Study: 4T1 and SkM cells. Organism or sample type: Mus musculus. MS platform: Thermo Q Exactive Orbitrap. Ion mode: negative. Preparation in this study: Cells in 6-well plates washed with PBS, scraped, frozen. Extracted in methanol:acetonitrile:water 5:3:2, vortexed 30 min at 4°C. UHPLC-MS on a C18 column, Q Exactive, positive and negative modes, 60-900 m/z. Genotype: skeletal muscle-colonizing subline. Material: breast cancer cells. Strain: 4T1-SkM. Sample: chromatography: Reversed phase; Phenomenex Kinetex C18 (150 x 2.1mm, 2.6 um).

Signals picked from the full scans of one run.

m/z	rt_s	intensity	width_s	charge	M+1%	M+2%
135.944	193	1.6e5	28	1	4	37
106.040	198	2.0e6	4	1	6	-
83.024	198	3.1e5	5	1	3	-
107.035	198	1.9e5	4	-	-	-
92.024	198	9.6e4	4	-	-	-
131.035	202	1.6e5	3	-	-	-
130.040	202	9.5e4	8	-	-	-
283.264	204	6.0e6	2	1	20	2
613.560	204	4.0e5	2	1	44	10
379.252	204	2.2e5	2	1	19	2
329.270	204	2.1e5	2	1	22	3
445.372	204	1.2e5	2	1	26	-
319.241	204	1.1e5	2	1	19	37
309.280	205	2.4e5	3	1	22	-
131.035	210	1.3e5	6	1	6	5
145.051	210	1.1e5	7	-	-	-
130.040	210	9.3e4	2	1	7	9
92.024	210	1.1e5	5	-	-	-
90.008	210	9.5e4	4	-	-	-
248.080	212	9.6e4	2	2	22	-
106.040	213	1.6e6	8	1	6	-
107.035	213	1.5e5	9	-	-	-
92.024	215	1.4e5	3	-	-	-
90.008	215	1.1e5	3	-	-	-
509.362	220	2.1e5	45	-	-	-
365.219	220	1.3e5	20	1	20	-
216.853	224	9.3e4	10	-	-	-
116.927	225	1.2e7	8	-	-	-
117.927	225	1.7e6	8	1	8	1
375.294	225	8.3e5	3	1	22	2
114.933	225	4.9e5	8	-	-	-
87.007	225	3.8e5	7	1	3	-
519.391	225	2.2e5	4	1	36	6
207.105	225	1.9e5	42	1	9	-
128.034	225	1.1e6	2	1	5	-
88.003	225	3.4e5	2	-	-	-
804.577	225	2.9e5	3	1	48	16
351.203	225	1.5e5	3	1	16	6
830.593	225	1.1e5	2	1	56	27
275.055	225	9.6e4	4	-	-	-
170.045	225	9.4e4	2	-	-	-
818.592	226	3.2e5	3	1	47	13
145.050	226	2.7e5	2	-	-	-
173.081	226	2.2e5	2	-	-	-
844.608	226	1.4e5	3	1	45	13
285.083	226	1.3e5	19	-	-	-
148.905	226	1.1e5	2	-	-	-
92.927	226	9.8e4	3	-	-	-
208.934	226	9.8e4	2	-	-	-
127.000	226	2.6e6	2	1	3	-
112.984	226	1.3e6	2	1	2	-
158.938	226	1.2e6	2	1	2	10
115.919	226	6.0e5	2	-	-	-
121.028	226	4.6e5	4	1	8	-
144.922	226	3.7e5	2	-	-	-
100.932	226	3.0e5	2	-	-	-
102.955	226	2.5e5	2	-	-	-
187.097	226	2.5e5	2	-	-	-
159.938	226	1.4e5	3	1	10	9
209.004	226	1.2e5	1	-	-	-
137.034	226	1.1e5	3	-	-	-
134.046	226	1.1e5	7	-	-	-
194.988	226	1.1e5	2	-	-	-
135.970	226	9.6e4	3	-	-	-
141.016	227	3.4e6	2	1	4	1
89.023	227	2.8e6	3	1	4	-
146.907	227	8.5e5	2	-	-	-
148.905	227	3.6e5	1	-	-	-
72.992	227	1.3e5	4	-	-	-
100.003	227	1.3e5	2	-	-	-
234.975	227	1.1e5	2	-	-	-
75.007	227	9.8e4	3	-	-	-
96.959	227	2.2e6	3	-	-	-
118.923	227	1.3e6	2	-	-	-
123.901	227	1.1e6	3	-	-	-
125.899	227	7.5e5	3	-	-	-
119.034	227	3.1e5	13	1	4	-
174.953	227	2.2e5	2	-	-	-
165.018	227	1.7e5	8	1	8	-
127.896	227	1.5e5	3	-	-	-
122.968	228	4.6e6	2	-	-	-
123.968	228	2.2e5	2	-	-	-
124.965	228	1.2e5	2	-	-	-
103.002	228	1.2e5	7	-	-	-
116.070	228	1.0e5	11	-	-	-
178.972	228	9.6e4	5	-	-	-
155.001	228	9.6e5	26	1	2	13
196.901	228	6.0e5	18	-	-	-
96.975	228	3.9e5	4	-	-	-
176.948	228	3.7e5	5	-	-	-
130.086	228	2.5e5	14	1	6	-
290.903	228	9.8e4	4	-	-	-
276.874	228	9.8e5	5	-	-	-
198.897	228	9.7e5	4	-	-	-
277.874	228	1.9e5	5	-	-	-
292.899	228	1.7e5	4	-	-	-
99.005	228	1.6e5	7	-	-	-
199.896	228	1.5e5	4	-	-	-
98.971	229	9.2e5	5	-	-	-
238.911	229	6.6e5	3	-	-	-
